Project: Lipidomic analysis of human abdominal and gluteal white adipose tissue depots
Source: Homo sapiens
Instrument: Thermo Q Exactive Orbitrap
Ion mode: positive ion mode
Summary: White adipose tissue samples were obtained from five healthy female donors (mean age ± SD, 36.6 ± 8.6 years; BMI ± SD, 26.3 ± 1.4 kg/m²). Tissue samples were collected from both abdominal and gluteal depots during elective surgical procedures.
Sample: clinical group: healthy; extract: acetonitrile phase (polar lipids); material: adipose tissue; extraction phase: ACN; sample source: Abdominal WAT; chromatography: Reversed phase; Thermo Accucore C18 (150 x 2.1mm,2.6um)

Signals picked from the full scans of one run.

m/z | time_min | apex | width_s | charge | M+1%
535.4010 | 7.83 | 2.1e5 | 13 | - | -
801.5858 | 7.83 | 6.0e4 | 59 | - | -
356.3896 | 7.83 | 4.5e4 | 27 | - | -
284.9109 | 7.83 | 4.4e4 | 16 | - | -
483.3458 | 7.87 | 5.8e5 | 38 | 1 | 34
461.3639 | 7.87 | 4.3e5 | 35 | - | -
790.5607 | 7.87 | 1.9e5 | 14 | 1 | 43
499.3211 | 7.87 | 1.2e5 | 35 | - | -
337.2744 | 7.87 | 6.3e4 | 16 | - | -
804.5553 | 7.92 | 2.7e5 | 32 | 1 | 45
1153.7245 | 7.92 | 2.2e5 | 11 | - | -
687.5450 | 7.92 | 1.3e5 | 24 | - | -
641.8392 | 7.92 | 7.1e4 | 208 | - | -
452.2349 | 7.92 | 5.5e4 | 27 | - | -
463.3201 | 7.92 | 5.2e4 | 27 | - | -
746.5645 | 7.92 | 5.0e4 | 24 | - | -
446.3488 | 7.92 | 4.6e4 | 22 | - | -
325.2379 | 7.92 | 4.6e4 | 35 | - | -
360.8516 | 7.92 | 4.4e4 | 24 | - | -
396.9078 | 7.92 | 4.4e4 | 24 | - | -
352.3581 | 7.96 | 9.2e4 | 32 | - | -
802.5966 | 7.96 | 8.8e4 | 40 | - | -
374.5795 | 7.96 | 5.3e4 | 19 | - | -
349.0609 | 8.01 | 5.1e4 | 64 | - | -
283.2271 | 8.01 | 4.7e4 | 83 | - | -
505.8926 | 8.01 | 4.3e4 | 19 | - | -
808.5142 | 8.05 | 4.3e5 | 11 | 1 | 47
490.4031 | 8.05 | 1.9e5 | 13 | - | -
692.8364 | 8.05 | 8.7e4 | 208 | - | -
567.3653 | 8.05 | 5.5e4 | 13 | - | -
770.8527 | 8.05 | 5.5e4 | 83 | - | -
870.6023 | 8.10 | 2.4e5 | 13 | 1 | 63
854.5710 | 8.10 | 2.1e5 | 13 | 1 | 56
514.8774 | 8.10 | 5.5e4 | 102 | - | -
666.4535 | 8.10 | 5.5e4 | 13 | - | -
424.2035 | 8.10 | 4.8e4 | 51 | - | -
651.3369 | 8.10 | 4.8e4 | 67 | - | -
385.2350 | 8.10 | 4.4e4 | 56 | - | -
355.2848 | 8.14 | 5.8e5 | 27 | 1 | 18
929.5143 | 8.14 | 3.9e5 | 11 | 1 | 53
545.3828 | 8.14 | 1.3e5 | 22 | - | -
445.3683 | 8.14 | 9.5e4 | 46 | - | -
568.4588 | 8.14 | 8.6e4 | 16 | - | -
892.7970 | 8.14 | 5.5e4 | 29 | - | -
453.3990 | 8.14 | 4.7e4 | 27 | - | -
613.5610 | 8.14 | 4.5e4 | 19 | - | -
881.5167 | 8.19 | 5.9e5 | 11 | 1 | 53
625.5205 | 8.19 | 5.9e5 | 13 | 1 | 38
599.5049 | 8.19 | 5.8e5 | 11 | - | -
859.5348 | 8.19 | 4.7e5 | 11 | 1 | 49
885.5507 | 8.19 | 4.5e5 | 11 | 1 | 54
903.5021 | 8.19 | 3.0e5 | 11 | - | -
530.4427 | 8.19 | 2.8e5 | 16 | 1 | 36
475.3798 | 8.19 | 8.3e4 | 48 | - | -
558.4745 | 8.19 | 6.9e4 | 13 | - | -
562.5680 | 8.19 | 5.7e4 | 11 | - | -
616.4599 | 8.19 | 4.4e4 | 13 | - | -
762.5450 | 8.23 | 2.3e5 | 19 | 1 | 49
686.1835 | 8.23 | 1.4e5 | 13 | - | -
834.5301 | 8.23 | 8.4e4 | 19 | - | -
259.9162 | 8.23 | 4.3e4 | 38 | - | -
558.4030 | 8.23 | 4.2e4 | 21 | - | -
654.2485 | 8.28 | 7.4e4 | 11 | - | -
355.0705 | 8.28 | 7.0e4 | 16 | - | -
475.3112 | 8.28 | 4.3e4 | 24 | - | -
467.3178 | 8.32 | 3.5e5 | 13 | - | -
462.3624 | 8.32 | 2.7e5 | 13 | - | -
734.4981 | 8.32 | 2.4e5 | 13 | - | -
490.3941 | 8.32 | 1.3e5 | 13 | - | -
445.3359 | 8.32 | 1.2e5 | 16 | - | -
601.5235 | 8.32 | 1.2e5 | 48 | - | -
497.3617 | 8.32 | 9.8e4 | 43 | - | -
354.8952 | 8.32 | 7.3e4 | 219 | - | -
409.2725 | 8.32 | 6.3e4 | 123 | - | -
340.9324 | 8.32 | 4.7e4 | 73 | - | -
851.7910 | 8.32 | 4.5e4 | 35 | - | -
784.5141 | 8.36 | 4.0e5 | 11 | 1 | 46
852.5579 | 8.36 | 1.2e5 | 13 | - | -
546.4894 | 8.41 | 2.2e5 | 43 | - | -
765.5140 | 8.41 | 1.3e5 | 11 | - | -
866.7811 | 8.41 | 5.5e4 | 64 | - | -
751.4151 | 8.41 | 4.8e4 | 27 | - | -
269.2481 | 8.45 | 7.2e4 | 230 | - | -
776.5805 | 8.45 | 6.9e4 | 21 | - | -
373.2958 | 8.45 | 5.7e4 | 142 | - | -
272.2225 | 8.45 | 4.8e4 | 21 | - | -
576.4669 | 8.50 | 3.9e5 | 16 | 1 | 41
569.3648 | 8.50 | 2.5e5 | 19 | - | -
726.5050 | 8.50 | 9.1e4 | 11 | - | -
268.1995 | 8.50 | 6.6e4 | 209 | - | -
257.1371 | 8.50 | 6.2e4 | 192 | - | -
557.4149 | 8.50 | 5.8e4 | 37 | - | -
494.3547 | 8.50 | 5.0e4 | 13 | - | -
258.2070 | 8.50 | 5.0e4 | 19 | - | -
569.3862 | 8.54 | 4.1e5 | 13 | 1 | 30
782.4966 | 8.54 | 3.6e5 | 11 | 1 | 52
791.5301 | 8.54 | 2.6e5 | 13 | 1 | 38
564.4306 | 8.54 | 2.4e5 | 19 | 1 | 39
999.7672 | 8.54 | 2.2e5 | 11 | - | -
804.4772 | 8.54 | 1.9e5 | 11 | - | -
